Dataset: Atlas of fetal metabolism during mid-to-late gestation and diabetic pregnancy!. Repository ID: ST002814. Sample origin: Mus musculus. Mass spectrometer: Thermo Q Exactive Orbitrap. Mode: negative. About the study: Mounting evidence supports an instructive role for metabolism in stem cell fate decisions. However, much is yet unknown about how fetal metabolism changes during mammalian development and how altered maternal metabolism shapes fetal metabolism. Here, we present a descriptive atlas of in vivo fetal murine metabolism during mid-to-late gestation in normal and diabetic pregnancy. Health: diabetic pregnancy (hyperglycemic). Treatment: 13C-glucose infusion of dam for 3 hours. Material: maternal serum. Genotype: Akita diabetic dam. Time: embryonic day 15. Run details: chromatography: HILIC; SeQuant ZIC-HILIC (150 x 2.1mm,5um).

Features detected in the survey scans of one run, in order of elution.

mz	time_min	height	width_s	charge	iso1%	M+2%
264.9423	13.20	1.6e4	72	-	-	-
260.9167	13.20	1.4e4	173	-	-	-
198.9655	13.20	1.2e4	189	-	-	-
200.9496	13.20	1.2e4	155	-	-	-
298.9123	13.26	1.6e5	140	1	17	-
254.9806	13.26	4.8e4	35	-	-	-
470.0067	13.26	1.3e4	98	-	-	-
282.9096	13.26	1.3e4	200	-	-	-
178.9018	13.26	1.1e4	196	-	-	-
280.9019	13.32	3.6e4	150	-	-	-
360.8866	13.32	2.9e4	186	-	-	-
238.9855	13.32	1.6e4	25	-	-	-
214.9382	13.32	1.5e4	172	-	-	-
236.9091	13.32	1.4e4	145	-	-	-
321.8939	13.32	1.4e4	175	-	-	-
402.8855	13.32	1.2e4	69	-	-	-
259.9311	13.32	1.1e4	77	-	-	-
351.0106	13.32	1.1e4	130	-	-	-
160.9680	13.37	2.9e4	148	-	-	-
378.8781	13.37	1.5e4	115	-	-	-
297.9160	13.44	4.6e4	133	-	-	-
319.8976	13.44	2.2e4	137	-	-	-
360.8672	13.44	1.7e4	88	-	-	-
400.8592	13.44	1.3e4	80	-	-	-
376.8890	13.44	1.3e4	119	-	-	-
220.9473	13.44	1.1e4	162	-	-	-
279.9055	13.44	1.1e4	116	-	-	-
190.9899	13.49	1.7e4	119	-	-	-
389.0027	13.49	1.4e4	25	-	-	-
380.8603	13.49	1.3e4	144	-	-	-
358.8788	13.55	3.9e4	143	1	29	-
300.9018	13.55	2.2e4	157	-	-	-
94.9689	13.55	2.1e4	80	-	-	-
300.9094	13.55	1.3e4	114	-	-	-
410.0403	13.55	1.1e4	134	-	-	-
398.8225	13.73	1.2e5	32	-	-	-
420.8046	13.73	3.7e4	32	-	-	-
182.9760	13.73	2.3e4	269	-	-	-
442.7864	13.73	1.9e4	28	-	-	-
135.9434	13.73	1.8e4	305	-	-	-
